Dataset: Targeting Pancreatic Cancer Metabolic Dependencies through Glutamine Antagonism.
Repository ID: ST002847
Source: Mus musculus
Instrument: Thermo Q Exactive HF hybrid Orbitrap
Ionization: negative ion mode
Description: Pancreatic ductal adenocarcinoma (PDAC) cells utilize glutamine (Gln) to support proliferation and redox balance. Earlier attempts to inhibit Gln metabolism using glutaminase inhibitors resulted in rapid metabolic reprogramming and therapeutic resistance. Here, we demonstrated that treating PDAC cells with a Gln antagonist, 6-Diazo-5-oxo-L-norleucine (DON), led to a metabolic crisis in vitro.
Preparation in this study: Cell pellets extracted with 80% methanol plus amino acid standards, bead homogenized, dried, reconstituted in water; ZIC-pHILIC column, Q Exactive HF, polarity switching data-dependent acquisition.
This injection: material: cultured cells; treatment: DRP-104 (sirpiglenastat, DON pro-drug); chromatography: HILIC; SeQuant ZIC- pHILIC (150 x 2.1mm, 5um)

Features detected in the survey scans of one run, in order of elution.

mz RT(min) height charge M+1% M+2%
166.014 23.73 3.3e4 - - -
91.005 23.75 5.3e4 - - -
168.049 23.80 3.1e4 - - -
158.943 23.80 2.8e4 - - -
94.996 23.82 1.2e5 - - -
76.981 23.82 2.8e4 - - -
121.892 23.82 2.7e4 - - -
165.019 23.84 3.9e4 - - -
167.057 23.87 3.7e4 - - -
310.877 23.87 3.1e4 - - -
134.864 23.89 2.7e4 - - -
121.893 23.91 2.8e4 - - -
77.968 23.94 3.3e4 - - -
121.892 23.96 2.8e4 - - -
91.037 24.03 5.5e4 - - -
166.092 24.03 3.3e4 - - -
370.872 24.03 2.9e4 - - -
139.006 24.05 6.0e4 - - -
94.963 24.07 9.7e4 - - -
172.917 24.07 3.2e4 - - -
127.983 24.07 2.9e4 - - -
93.018 24.09 4.4e4 - - -
94.963 24.14 8.9e4 - - -
174.954 24.14 6.0e4 - - -
350.869 24.14 3.7e4 - - -
121.895 24.16 2.8e4 - - -
132.867 24.21 5.1e4 - - -
93.000 24.25 1.8e5 - - -
94.997 24.25 9.4e4 - - -
166.015 24.25 2.9e4 - - -
125.899 24.30 1.8e5 - - -
94.963 24.30 9.3e4 - - -
114.935 24.32 1.8e5 - - -
205.832 24.32 7.9e4 - - -
203.834 24.32 7.9e4 - - -
91.037 24.32 5.0e4 - - -
384.875 24.32 4.4e4 - - -
194.868 24.35 1.2e5 - - -
91.005 24.44 6.3e4 - - -
120.971 24.44 2.7e4 - - -
335.011 24.47 6.7e4 - - -
92.024 24.47 4.2e4 - - -
79.997 24.47 3.6e4 - - -
185.970 24.47 3.1e4 - - -
141.980 24.47 2.8e4 - - -
134.972 24.50 4.1e4 - - -
233.154 24.53 4.0e4 - - -
77.998 24.56 1.1e5 - - -
121.916 24.59 2.0e5 - - -
349.389 24.59 1.2e5 - - -
310.877 24.59 4.6e4 - - -
312.010 24.59 4.6e4 - - -
121.920 24.62 1.8e5 - - -
77.993 24.62 1.4e5 - - -
228.806 24.62 8.4e4 - - -
203.004 24.62 8.1e4 - - -
220.918 24.62 7.3e4 - - -
286.890 24.62 6.9e4 - - -
77.998 24.62 6.8e4 - - -
216.704 24.62 6.3e4 - - -
87.230 24.62 5.8e4 - - -
121.807 24.62 5.4e4 - - -
104.934 24.62 4.1e4 - - -
586.815 24.66 1.9e5 - - -
141.007 24.66 1.9e5 - - -
77.990 24.66 1.8e5 - - -
580.311 24.66 1.8e5 2 75 -
121.907 24.66 1.7e5 - - -
654.787 24.66 1.7e5 - - -
844.719 24.66 1.4e5 - - -
121.912 24.66 1.3e5 - - -
166.995 24.66 1.2e5 - - -
100.001 24.66 1.2e5 - - -
121.890 24.66 1.2e5 - - -
362.890 24.66 1.1e5 - - -
207.003 24.66 1.1e5 - - -
384.875 24.66 1.0e5 - - -
121.925 24.66 8.7e4 - - -
908.704 24.66 8.7e4 - - -
414.880 24.66 8.5e4 - - -
78.010 24.66 7.0e4 - - -
758.750 24.69 1.9e5 - - -
190.954 24.69 1.8e5 - - -
78.019 24.69 1.6e5 - - -
683.437 24.69 1.6e5 - - -
686.274 24.69 1.5e5 - - -
78.030 24.69 1.4e5 - - -
78.031 24.69 1.3e5 - - -
719.260 24.69 1.2e5 2 83 -
225.968 24.69 1.2e5 - - -
165.972 24.69 1.1e5 - - -
87.231 24.69 9.2e4 - - -
352.862 24.69 8.2e4 - - -
277.924 24.69 7.8e4 - - -
93.729 24.69 7.8e4 - - -
613.068 24.69 7.3e4 - - -
547.324 24.69 6.9e4 - - -
124.000 24.69 5.9e4 - - -
111.543 24.69 5.3e4 - - -
666.279 24.73 2.0e5 - - -
